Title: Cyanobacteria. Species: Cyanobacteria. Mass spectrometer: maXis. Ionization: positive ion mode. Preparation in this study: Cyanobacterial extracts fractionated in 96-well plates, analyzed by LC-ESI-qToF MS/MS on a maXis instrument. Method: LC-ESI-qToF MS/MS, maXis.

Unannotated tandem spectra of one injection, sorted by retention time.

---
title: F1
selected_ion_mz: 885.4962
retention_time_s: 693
mz_array: [140.0563,226.9472,345.2337,448.7957,495.2916,496.3034,536.2711,637.8525,664.4479,744.7370,749.5176,750.5210,751.5269,752.5088,815.5074,816.5194,846.1729,881.8263]
intensity_array: [5,4,4,4,20,10,4,4,4,5,100,75,20,7,12,4,4,4]

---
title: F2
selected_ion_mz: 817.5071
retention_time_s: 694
mz_array: [186.1253,226.9633,230.9962,237.2180,259.0732,312.2671,325.2305,352.2471,397.9292,495.2939,496.2957,673.3271,749.5176,750.5250,751.5255,752.5349,814.2054,815.5094]
intensity_array: [3,4,2,4,4,2,2,3,3,24,7,3,100,45,14,3,3,24]

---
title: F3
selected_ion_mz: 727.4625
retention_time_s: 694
mz_array: [186.1266,237.1588,303.1465,354.1735,494.5790,524.8305,547.4642,635.4121,657.3702,662.4359,685.4269,689.1863,723.4965,724.5019,725.4122,725.4482,725.4914,727.4630]
intensity_array: [8,8,10,7,7,13,8,7,16,10,10,7,9,16,9,11,8,100]

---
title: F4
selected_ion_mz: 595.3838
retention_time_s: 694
mz_array: [143.0612,155.0675,198.1296,252.8673,331.1739,349.1945,361.9540,438.5045,525.2395,525.2911,526.2859,526.6772,576.5256,577.5582,592.2096,593.4329,593.8615,595.3822]
intensity_array: [7,17,7,7,6,8,7,6,7,24,11,8,7,7,8,8,7,100]

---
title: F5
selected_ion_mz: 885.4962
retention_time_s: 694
mz_array: [185.0408,335.2231,382.1837,430.9067,455.3063,473.3118,495.2946,522.5933,529.4213,749.5184,749.6492,750.5206,751.5292,815.4952,862.9054,881.8294,883.6573,883.6983]
intensity_array: [12,7,7,9,8,10,15,10,7,100,11,63,7,7,8,9,8,9]

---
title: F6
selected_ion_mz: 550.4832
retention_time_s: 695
mz_array: [133.0881,155.0670,170.0548,254.2831,259.1204,263.2568,282.3059,330.2339,427.2897,465.2415,481.2607,482.2655,483.2721,530.3771,534.4909,548.4174,548.5774,550.4821]
intensity_array: [7,9,8,9,7,8,8,7,7,9,18,12,13,8,8,12,14,100]

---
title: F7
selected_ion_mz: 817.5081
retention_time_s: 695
mz_array: [184.1047,203.1327,226.9489,294.9364,495.3004,496.2944,522.6002,584.3730,646.4243,749.5160,750.5179,751.5207,752.4982,764.9883,771.5035,814.1940,815.5048,817.5042]
intensity_array: [9,10,27,12,23,15,11,9,9,82,36,16,12,10,11,17,100,12]

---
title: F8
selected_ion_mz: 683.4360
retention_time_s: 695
mz_array: [120.9827,133.0628,201.1322,215.0838,217.0938,302.1795,412.2721,550.4838,550.5495,551.4807,613.3424,628.3110,650.9305,669.1741,680.6888,681.4059,681.4514,683.4319]
intensity_array: [5,5,5,8,5,5,5,32,5,8,9,6,5,5,5,8,7,100]

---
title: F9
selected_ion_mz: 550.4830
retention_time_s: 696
mz_array: [140.9805,212.1108,219.1186,243.9423,298.2891,479.2764,481.2623,482.2597,503.2557,509.5513,512.8452,534.4842,547.3223,547.4687,548.4152,548.5658,548.6357,550.4811]
intensity_array: [5,4,4,5,5,4,19,5,4,5,4,8,10,4,4,9,6,100]

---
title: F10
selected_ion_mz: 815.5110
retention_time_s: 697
mz_array: [193.0770,228.9666,289.2158,299.0768,315.2108,494.5723,522.5994,540.0316,749.5157,750.5129,790.1994,802.2906,812.4568,813.4790,813.6713,813.8478,813.9006,815.5073]
intensity_array: [9,8,8,9,9,8,12,10,40,15,8,8,12,9,8,14,9,100]

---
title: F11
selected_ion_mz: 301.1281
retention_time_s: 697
mz_array: [133.0902,135.0027,157.0458,158.9571,184.8871,258.0639,292.0319,299.1444,299.2174,301.1255]
intensity_array: [9,10,7,7,15,11,10,14,7,100]

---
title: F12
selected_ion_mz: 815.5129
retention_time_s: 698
mz_array: [158.9695,226.9529,276.2031,311.2522,339.2461,353.2716,500.5842,565.5188,623.4069,678.4579,725.3265,749.5135,750.5170,807.7241,811.6281,812.1932,813.4763,815.5050]
intensity_array: [12,31,12,11,11,16,11,13,11,11,11,45,23,11,12,11,12,100]

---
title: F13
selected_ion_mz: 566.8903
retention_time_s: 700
mz_array: [158.9638,160.8883,226.9536,230.9355,282.3069,294.9395,320.8629,362.9296,421.3304,430.9147,478.5351,479.2918,498.0332,510.5530,548.3510,563.6115,564.4999,565.3541]
intensity_array: [54,17,100,18,18,41,18,91,17,75,17,17,20,25,25,18,35,41]

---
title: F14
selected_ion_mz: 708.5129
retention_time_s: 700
mz_array: [175.1330,200.9523,439.2022,495.2685,496.2655,497.2649,543.2859,551.3294,552.3254,607.3909,663.4556,664.4680,665.4478,685.9562,688.8523,705.4316,705.9796,708.5135]
intensity_array: [13,21,30,100,49,15,12,74,24,17,78,42,13,12,12,14,14,75]

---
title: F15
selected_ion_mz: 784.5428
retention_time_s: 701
mz_array: [81.0040,107.0739,122.0967,123.0997,125.1097,226.9514,328.2306,390.9329,430.9195,648.4061,650.4403,651.4401,652.4362,747.7434,760.1745,781.5445,782.5386,784.5493]
intensity_array: [4,7,100,14,6,11,4,3,6,4,6,3,4,4,4,4,4,6]

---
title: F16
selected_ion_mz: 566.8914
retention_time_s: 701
mz_array: [158.9640,185.8864,203.0992,226.9500,284.2898,294.9376,295.9473,362.9272,430.9146,464.5186,493.2607,499.9000,522.5530,548.5775,563.4261,564.6555,565.3370,565.3683]
intensity_array: [65,20,19,100,26,50,19,69,70,27,19,19,20,20,22,22,25,28]

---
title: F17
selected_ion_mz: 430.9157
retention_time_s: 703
mz_array: [129.9902,149.0255,158.9656,176.1323,226.9519,261.1367,265.9605,294.9364,309.1810,311.2141,311.2913,312.3025,362.9341,365.1487,371.2169,428.3031,429.2744,429.3206]
intensity_array: [7,11,25,7,100,9,7,9,8,8,7,7,8,7,9,7,14,12]

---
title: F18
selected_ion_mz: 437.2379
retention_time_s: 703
mz_array: [174.9062,184.8883,199.0464,204.9867,242.2829,265.9548,301.1715,305.1522,315.1624,368.2205,371.1670,433.2020,435.1304,435.2166,435.2908,437.2371]
intensity_array: [5,5,4,4,4,5,6,5,4,5,5,5,4,4,7,100]

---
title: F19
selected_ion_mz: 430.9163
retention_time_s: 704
mz_array: [89.9643,90.9771,140.0751,158.9664,226.1484,226.9525,265.9673,294.9415,303.1498,320.8805,329.1436,371.2211,397.2376,426.8097,428.2294,428.2871,429.3222,429.4081]
intensity_array: [7,14,7,17,7,100,7,8,9,8,8,8,7,6,8,6,19,8]

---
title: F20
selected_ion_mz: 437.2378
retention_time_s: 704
mz_array: [165.1624,214.2604,226.9542,263.0864,266.9582,300.9672,301.1606,313.7792,371.1943,387.0469,415.9182,417.2181,434.2138,435.2209,437.2370]
intensity_array: [7,7,5,5,7,5,5,6,5,5,4,6,5,4,100]

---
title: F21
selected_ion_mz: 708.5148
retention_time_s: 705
mz_array: [383.1401,439.2037,440.2044,495.2674,496.2705,497.2668,551.3282,552.3320,553.3286,607.3902,608.3936,609.3943,663.4534,664.4594,665.4590,666.4595,706.6124,708.5139]
intensity_array: [2,11,2,39,10,2,22,7,2,8,2,1,50,26,7,2,1,100]

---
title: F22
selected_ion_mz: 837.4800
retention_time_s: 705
mz_array: [165.0471,173.0789,174.0821,175.0817,177.1386,226.9515,362.9231,430.9125,566.8931,608.4224,637.4079,702.8654,703.8671,771.4868,773.3646,835.4617,835.5266,837.4767]
intensity_array: [4,100,11,5,4,27,8,6,10,4,8,10,4,5,5,6,6,61]

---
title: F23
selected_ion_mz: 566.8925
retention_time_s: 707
mz_array: [158.9649,183.0561,197.0859,226.9523,254.2901,265.9677,270.3114,282.3180,294.9429,323.2090,343.2432,362.9266,430.9150,498.9069,523.5710,564.6076,565.3480,565.3763]
intensity_array: [44,9,9,88,13,20,11,13,50,11,11,100,67,12,12,22,18,22]

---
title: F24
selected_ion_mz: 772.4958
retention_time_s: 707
mz_array: [108.0816,109.0818,158.9625,226.9519,296.1903,337.1642,362.9297,368.8358,430.9131,441.7568,442.2660,566.8890,634.8771,637.4077,769.6763,770.5203,770.9081,772.4890]
intensity_array: [39,18,11,100,14,12,27,11,41,19,11,29,26,14,11,34,14,50]

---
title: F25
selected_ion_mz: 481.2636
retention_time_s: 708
mz_array: [129.9843,140.0775,189.0174,213.2148,254.1380,257.2856,297.9916,343.1588,411.2275,415.2613,441.2967,442.2884,474.2985,478.2891,478.5340,478.8083,479.2561,481.2657]
intensity_array: [2,2,2,2,2,3,2,2,3,2,6,2,2,2,2,3,4,100]

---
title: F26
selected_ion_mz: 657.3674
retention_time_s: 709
mz_array: [199.0552,209.9983,226.9571,256.9601,359.2745,420.2117,422.8760,454.3490,456.8427,595.7798,640.3434,651.7709,654.4025,654.5243,655.3452,655.3876,655.6729,657.3687]
intensity_array: [11,9,12,11,10,9,11,9,10,10,9,10,16,16,11,13,10,100]

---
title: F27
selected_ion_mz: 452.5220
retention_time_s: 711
mz_array: [107.0133,141.1225,171.0581,217.1026,239.1422,242.2825,305.1669,318.8578,359.7299,381.2804,382.2603,385.1765,385.2468,393.2097,449.2902,449.3807,450.5163,452.5196]
intensity_array: [7,6,7,6,9,8,8,7,8,7,6,9,8,7,7,6,7,100]

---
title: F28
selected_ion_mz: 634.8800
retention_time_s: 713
mz_array: [147.0662,158.9639,219.0689,226.9512,347.1733,362.9254,367.0637,430.9160,498.8934,500.3795,569.3141,577.6200,601.9146,603.2288,631.2809,632.4516,632.5056,633.3773]
intensity_array: [9,67,9,100,12,66,9,31,12,11,13,10,12,11,10,14,10,15]

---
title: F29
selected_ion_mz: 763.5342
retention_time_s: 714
mz_array: [201.1351,226.9524,347.2178,362.9148,383.9238,389.7484,420.8867,514.3391,522.6046,658.4421,677.7947,737.2318,747.4914,759.4385,760.5130,760.5728,760.8599,763.5333]
intensity_array: [7,19,7,8,8,8,7,9,14,7,7,7,17,12,7,9,24,100]

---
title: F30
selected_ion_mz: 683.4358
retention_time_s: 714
mz_array: [145.0722,158.9624,243.1259,303.0729,311.8846,341.1109,342.0125,481.8077,613.3406,615.4075,616.3361,649.4236,663.4341,667.1886,681.3932,681.4476,681.5617,683.4327]
intensity_array: [5,6,6,7,6,5,5,7,11,6,8,8,6,6,12,8,7,100]

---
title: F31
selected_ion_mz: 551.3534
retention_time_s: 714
mz_array: [199.0951,254.2799,265.9653,301.1840,338.3450,342.1962,405.2387,441.1454,465.2363,479.9311,481.2640,508.5440,509.5480,511.2249,517.2862,548.5537,549.2064,551.3517]
intensity_array: [7,8,8,7,8,6,7,7,8,9,48,65,37,8,6,8,8,100]

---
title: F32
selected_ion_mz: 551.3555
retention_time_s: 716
mz_array: [135.0726,197.9502,199.1056,209.0416,254.1758,254.2837,265.1628,268.2963,270.2722,481.2615,482.2630,492.5421,508.5423,509.5487,510.5542,548.5756,549.3910,551.3570]
intensity_array: [8,8,9,8,8,13,9,8,11,24,14,10,89,44,15,11,8,100]

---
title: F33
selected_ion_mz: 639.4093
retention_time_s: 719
mz_array: [58.0684,198.9670,214.1619,226.9485,228.9482,231.1186,243.1562,265.9529,375.2101,395.1798,438.2936,569.3085,570.2914,570.3247,608.3951,636.4186,637.4086,639.4050]
intensity_array: [6,7,7,8,6,6,8,8,6,7,6,19,6,9,6,11,20,100]

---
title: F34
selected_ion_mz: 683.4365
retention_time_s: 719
mz_array: [122.1014,195.1006,226.9476,296.1649,324.1671,362.9219,373.7427,470.7869,613.3420,615.3810,663.4493,666.9656,680.4149,680.4567,681.2923,681.4219,681.4836,683.4294]
intensity_array: [9,8,13,7,7,12,9,7,15,7,8,8,7,11,7,9,12,100]

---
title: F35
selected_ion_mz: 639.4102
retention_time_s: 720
mz_array: [127.0418,179.8468,271.1493,333.9408,362.9269,375.2075,503.8225,520.5938,523.4744,540.4722,569.3166,570.2990,571.3194,619.4238,622.4416,636.4313,637.4027,639.4055]
intensity_array: [5,5,4,6,6,5,4,5,4,4,6,5,4,4,6,6,18,100]

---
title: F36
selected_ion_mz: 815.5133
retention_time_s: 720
mz_array: [158.9677,183.0666,226.9481,278.2146,320.8655,331.0195,424.2715,430.9124,461.3061,583.2444,749.5097,773.2967,783.9976,794.5529,812.4493,813.4836,813.6683,815.5104]
intensity_array: [10,14,16,10,12,10,11,14,11,13,12,10,10,13,27,11,13,100]

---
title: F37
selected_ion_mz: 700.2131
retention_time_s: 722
mz_array: [158.9691,226.9531,257.1098,294.9366,311.2973,360.7355,362.9290,417.2667,430.9161,431.9233,498.9023,532.2639,564.4990,566.8892,567.0356,634.8707,685.9294,697.4601]
intensity_array: [16,100,9,10,16,10,19,10,41,13,23,9,9,33,10,12,9,11]

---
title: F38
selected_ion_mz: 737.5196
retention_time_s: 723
mz_array: [111.0804,158.9659,185.0430,226.9532,251.2362,325.2713,327.2807,362.9297,430.9072,469.2760,470.2783,471.2951,509.3087,509.3636,510.3017,512.3314,624.7495,737.5158]
intensity_array: [3,4,4,7,5,5,3,3,5,19,4,3,24,3,5,3,3,100]

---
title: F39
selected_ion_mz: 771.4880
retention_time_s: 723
mz_array: [158.9649,226.9522,362.9267,430.9136,431.9125,465.2084,469.9211,498.9008,517.3224,518.8627,566.8864,567.8896,634.8760,636.3840,637.4104,638.4150,767.5450,771.4882]
intensity_array: [18,54,14,22,8,7,9,24,7,8,20,8,15,7,9,8,8,100]

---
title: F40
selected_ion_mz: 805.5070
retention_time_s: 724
mz_array: [158.9666,226.9526,251.1794,265.9642,362.9255,380.2474,430.9181,431.9074,498.9019,509.3113,516.1144,550.2526,609.2693,610.2626,737.5182,738.5152,739.5235,759.4774]
intensity_array: [15,44,10,16,21,10,12,13,12,26,10,10,11,11,100,53,31,13]

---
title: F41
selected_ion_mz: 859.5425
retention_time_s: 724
mz_array: [226.9502,230.0826,243.9366,256.9657,304.9711,353.0909,353.1865,401.9348,433.3672,441.2967,684.8078,751.5264,752.5106,841.5167,856.7605,857.5618,857.6771,859.5425]
intensity_array: [24,10,14,12,11,12,12,11,10,22,12,13,10,14,11,15,17,100]

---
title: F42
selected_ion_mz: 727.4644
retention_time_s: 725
mz_array: [226.9573,251.1514,252.8784,302.2043,368.9122,523.3614,614.3820,662.4421,673.7190,685.4415,686.4384,687.4381,689.9853,712.4783,725.4178,725.4667,725.5576,727.4600]
intensity_array: [12,6,6,8,6,7,6,8,7,27,12,10,8,6,9,9,7,100]

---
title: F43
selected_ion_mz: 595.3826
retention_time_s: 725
mz_array: [127.0376,226.9513,228.2301,320.8660,379.1838,491.4498,492.5546,525.2845,526.2961,533.0676,547.2755,550.5862,585.3803,592.8193,593.3635,593.4766,593.8762,595.3828]
intensity_array: [7,14,8,7,7,9,10,19,7,9,8,8,9,7,10,10,8,100]

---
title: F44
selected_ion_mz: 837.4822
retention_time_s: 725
mz_array: [226.9520,362.9316,363.9366,426.2299,430.9150,477.3281,498.9062,509.2231,566.8886,583.2562,634.8867,702.8705,764.5275,765.5499,766.5244,771.4876,794.5328,837.4807]
intensity_array: [100,18,12,12,16,16,14,14,36,14,15,18,19,25,17,15,12,54]

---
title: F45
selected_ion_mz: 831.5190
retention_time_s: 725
mz_array: [158.9687,226.9532,281.0572,311.2613,362.9274,416.7342,492.9554,495.2893,509.3121,549.2952,721.8481,763.5316,763.6188,764.5367,765.5419,766.5455,785.5280,828.2285]
intensity_array: [5,10,8,5,4,5,5,8,14,5,5,100,6,42,13,5,6,6]

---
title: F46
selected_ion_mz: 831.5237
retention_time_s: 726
mz_array: [148.0722,148.9307,226.9510,313.2079,495.2925,509.3091,727.4570,763.5327,764.5387,765.5394,766.5341,785.5137,820.3483,827.8557,828.2228,828.7779,829.5084,829.7162]
intensity_array: [4,4,4,4,12,6,3,100,42,21,4,7,4,3,3,4,3,3]

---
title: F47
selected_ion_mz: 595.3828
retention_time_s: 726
mz_array: [94.8966,122.0975,126.0635,158.9676,169.0884,173.0738,199.0970,226.9459,254.2822,297.3455,408.4547,492.5526,525.2914,550.5958,592.3737,592.8965,593.3657,595.3798]
intensity_array: [6,7,7,7,7,7,8,6,10,6,7,7,22,7,10,6,9,100]

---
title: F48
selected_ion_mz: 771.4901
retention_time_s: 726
mz_array: [158.9639,197.9780,226.9520,228.9630,230.9894,362.9259,364.9509,430.9147,440.9369,498.8998,521.8414,566.8958,702.8608,715.7114,736.4653,767.5618,769.7488,771.4836]
intensity_array: [23,9,35,9,9,18,8,32,11,23,9,19,11,11,9,9,13,100]

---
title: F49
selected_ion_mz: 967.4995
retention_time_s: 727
mz_array: [174.9378,175.1326,200.9547,226.9504,299.0822,325.0792,362.0254,485.9761,509.3149,535.2892,575.4594,634.8943,763.5295,764.5414,785.5087,921.4803,923.4948,965.6158]
intensity_array: [11,9,11,35,10,9,9,10,22,12,10,10,100,34,11,18,23,9]

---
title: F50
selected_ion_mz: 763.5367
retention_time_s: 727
mz_array: [226.9520,233.2285,311.2586,325.2697,326.2809,487.3319,495.2930,496.2964,509.3084,510.3110,522.6096,562.4891,759.4468,760.1598,760.4482,761.4732,761.8624,763.5322]
intensity_array: [1,1,1,2,1,1,7,1,10,3,1,1,1,1,1,1,1,100]

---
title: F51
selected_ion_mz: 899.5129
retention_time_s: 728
mz_array: [158.9615,181.0953,226.9520,244.1199,509.3084,515.2418,522.5927,575.2661,625.9438,660.2817,661.2953,763.5320,764.5410,765.5359,766.5759,828.5420,837.4684,877.2505]
intensity_array: [10,13,14,11,15,11,11,23,10,12,19,100,59,12,12,10,10,13]

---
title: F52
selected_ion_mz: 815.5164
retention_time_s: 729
mz_array: [175.9551,226.9547,257.1761,325.0664,362.9248,373.2667,382.2758,390.3417,513.0352,524.5903,569.3873,678.4496,794.2001,794.5366,812.4463,812.4936,812.7205,815.5081]
intensity_array: [11,10,10,10,11,10,10,10,11,11,10,10,10,10,11,11,11,100]

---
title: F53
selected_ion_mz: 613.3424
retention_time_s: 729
mz_array: [158.9651,226.9480,252.8917,294.9406,320.8653,321.8571,343.2276,444.3026,547.3645,547.4576,577.8768,580.3093,597.4124,609.6710,610.3714,610.6631,611.5473,613.3388]
intensity_array: [9,10,9,8,9,10,8,10,8,10,8,8,9,24,15,14,9,100]

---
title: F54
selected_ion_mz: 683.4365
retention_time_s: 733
mz_array: [129.9863,171.0609,200.9560,226.9535,227.9594,233.1754,326.3435,340.3471,341.0046,372.3449,393.0957,495.2650,625.4019,663.6810,679.4830,680.7572,681.4662,683.4315]
intensity_array: [5,5,5,10,7,6,5,5,5,6,5,5,5,6,7,6,5,100]

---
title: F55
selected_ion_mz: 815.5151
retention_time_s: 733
mz_array: [79.8829,226.9509,353.2649,362.9221,369.2216,421.2804,477.3494,561.4329,599.2911,649.9061,676.9044,683.4653,749.4576,786.5469,798.5034,811.4644,812.7165,815.5114]
intensity_array: [8,13,11,10,9,8,8,11,8,7,8,10,7,8,9,9,7,100]

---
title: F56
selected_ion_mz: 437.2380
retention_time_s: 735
mz_array: [113.1073,141.1294,149.0251,173.0811,184.8830,226.9513,253.8799,301.1717,302.1778,303.1243,305.1548,319.7500,321.1323,371.1582,395.0029,434.1996,434.2889,437.2354]
intensity_array: [5,5,4,4,4,5,4,8,4,4,4,5,4,4,4,4,4,100]

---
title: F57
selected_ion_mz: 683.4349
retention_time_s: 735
mz_array: [129.9927,158.9697,159.0977,161.0289,204.1464,226.9481,253.0613,266.1772,373.2316,378.9749,419.2352,441.2198,520.5677,563.3760,613.3348,614.3339,679.4267,683.4305]
intensity_array: [4,5,4,4,4,4,4,6,4,4,4,4,7,4,9,5,7,100]

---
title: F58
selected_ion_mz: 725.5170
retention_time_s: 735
mz_array: [139.0541,158.9697,184.8911,191.1017,226.9536,243.0789,285.2391,320.8649,469.2797,497.3036,498.3098,617.9369,685.0410,685.4282,686.4364,692.4597,722.4950,725.5157]
intensity_array: [5,4,4,4,6,4,6,4,13,13,4,4,4,8,5,5,5,100]

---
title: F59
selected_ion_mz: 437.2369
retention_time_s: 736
mz_array: [158.9595,165.0132,194.0928,231.0975,300.9691,301.0450,301.1817,305.0988,305.2622,320.8574,344.8068,351.1180,367.1466,429.4472,430.7515,434.7592,435.2045,437.2343]
intensity_array: [5,6,5,4,6,5,7,4,7,5,4,6,5,6,6,6,7,100]

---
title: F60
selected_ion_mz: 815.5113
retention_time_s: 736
mz_array: [149.0273,150.1251,158.9595,226.9502,298.1995,307.1010,355.4386,362.9220,495.2856,695.8865,751.5259,752.5321,753.4868,764.8489,788.0182,799.2543,813.4513,815.5059]
intensity_array: [11,11,13,17,12,10,11,13,23,12,24,18,11,11,12,12,15,100]

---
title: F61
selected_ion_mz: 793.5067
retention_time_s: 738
mz_array: [103.0786,195.1066,226.9402,239.2437,258.1633,401.9359,469.2742,497.3044,498.2995,657.4513,725.5162,726.5157,727.1688,727.4639,727.5180,729.4615,750.8902,793.5026]
intensity_array: [9,9,8,10,8,9,12,19,8,9,100,67,8,8,20,20,9,13]

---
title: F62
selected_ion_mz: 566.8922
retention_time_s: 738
mz_array: [158.9637,184.8926,226.9510,294.9410,312.2623,313.2697,362.9266,363.9271,430.9121,431.9184,464.5189,484.1650,510.5497,520.6005,549.4774,564.3975,564.7758,565.3537]
intensity_array: [79,24,73,73,29,47,100,26,76,31,24,23,28,25,42,24,30,25]

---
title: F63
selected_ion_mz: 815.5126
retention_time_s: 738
mz_array: [226.9568,299.2045,313.2708,353.2721,386.2356,474.9384,495.2868,497.3081,751.5300,752.5320,753.5205,811.4537,811.7449,812.5668,813.4492,813.5474,813.8699,815.5135]
intensity_array: [6,4,4,6,3,3,14,4,100,30,3,4,6,5,6,6,5,48]

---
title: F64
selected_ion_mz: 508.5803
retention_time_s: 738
mz_array: [121.0571,155.0694,156.0723,171.0945,210.2225,214.1217,256.2960,257.2975,314.2473,335.1455,347.1805,437.2245,437.2536,505.3223,505.4584,506.4522,506.7792,508.5821]
intensity_array: [7,15,7,7,9,7,11,7,8,7,8,11,7,9,8,7,6,100]

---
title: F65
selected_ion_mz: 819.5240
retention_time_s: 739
mz_array: [311.2580,475.3323,495.2925,496.2916,497.3072,498.3149,537.3042,589.4733,746.2415,751.5334,752.5387,753.5407,773.5217,815.5044,816.5193,816.6703,817.5016,817.5849]
intensity_array: [4,4,21,6,12,4,5,3,3,100,47,10,5,8,10,4,5,3]

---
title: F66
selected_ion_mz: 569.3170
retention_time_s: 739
mz_array: [226.9509,237.2229,282.3131,294.9366,311.2603,313.2732,314.2710,362.9289,364.9282,430.9146,510.5888,524.4181,536.5629,549.4959,566.6226,567.4987,567.6260,569.3135]
intensity_array: [24,10,8,13,15,27,9,32,9,6,7,7,9,17,15,8,11,100]

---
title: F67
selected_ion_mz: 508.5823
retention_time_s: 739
mz_array: [171.0626,232.9052,254.2798,270.3113,271.3233,284.2929,376.1878,421.2180,437.2334,437.2551,438.2456,441.2924,442.2820,454.1701,466.5493,503.3140,506.5667,508.5829]
intensity_array: [9,8,8,11,7,13,9,8,7,8,9,15,10,8,8,8,15,100]

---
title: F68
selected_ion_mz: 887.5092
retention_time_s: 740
mz_array: [137.1414,371.2476,378.9374,495.2968,496.3055,497.2995,498.3115,515.3062,751.5335,751.6307,752.5391,753.5388,815.5151,828.5563,866.5797,883.7778,884.5709,885.3443]
intensity_array: [5,5,6,9,7,8,8,5,100,7,45,15,5,5,5,6,5,5]

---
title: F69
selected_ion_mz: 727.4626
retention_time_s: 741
mz_array: [101.0238,158.9672,311.1782,388.2603,448.8742,465.5084,657.3691,664.4523,670.6212,685.4389,686.4456,696.4601,706.9568,722.0118,725.5134,725.6276,725.7435,727.4579]
intensity_array: [7,6,6,6,6,6,8,7,6,14,6,6,7,6,31,6,7,100]

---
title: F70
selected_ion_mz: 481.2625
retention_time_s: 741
mz_array: [144.0789,163.1117,209.0381,225.0655,254.2861,258.2751,294.2334,296.2031,297.1461,315.0768,416.0386,440.1965,441.3003,442.2938,452.4874,478.2963,479.3013,481.2623]
intensity_array: [5,4,5,4,4,4,4,5,5,4,4,5,13,5,6,4,7,100]

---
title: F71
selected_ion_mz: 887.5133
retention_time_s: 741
mz_array: [153.1274,226.9528,342.9104,380.2470,382.3145,416.8630,494.5638,495.2947,497.3122,631.5025,751.5316,752.5373,753.5359,815.5594,841.5042,867.1283,883.5354,887.5175]
intensity_array: [6,8,5,7,5,6,5,18,6,6,100,62,19,5,5,6,6,8]

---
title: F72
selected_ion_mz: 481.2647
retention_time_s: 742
mz_array: [129.9950,151.0803,254.2796,268.3018,284.2993,325.1214,349.1827,357.2123,413.1328,441.2885,442.3048,445.7699,446.9364,478.3210,478.7755,479.2273,479.2703,481.2621]
intensity_array: [6,7,6,7,7,5,5,5,5,12,5,5,5,5,7,5,5,100]

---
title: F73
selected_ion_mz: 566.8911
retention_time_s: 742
mz_array: [158.9635,226.9053,226.9521,294.9428,311.2621,362.9267,430.9169,430.9709,498.8972,522.5516,523.5517,548.5382,548.5892,549.4684,563.3430,564.3466,565.3318,565.3677]
intensity_array: [74,15,100,29,38,69,41,16,15,21,15,17,15,19,16,15,19,48]

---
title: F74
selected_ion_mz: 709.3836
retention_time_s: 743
mz_array: [129.9899,215.7968,300.9424,301.1773,345.9027,362.9253,472.9114,495.2637,573.1602,577.9396,639.4165,663.4514,689.7022,705.9688,706.4836,707.2067,707.4656,709.3941]
intensity_array: [51,41,39,41,42,100,43,55,52,38,43,78,49,47,41,43,88,70]
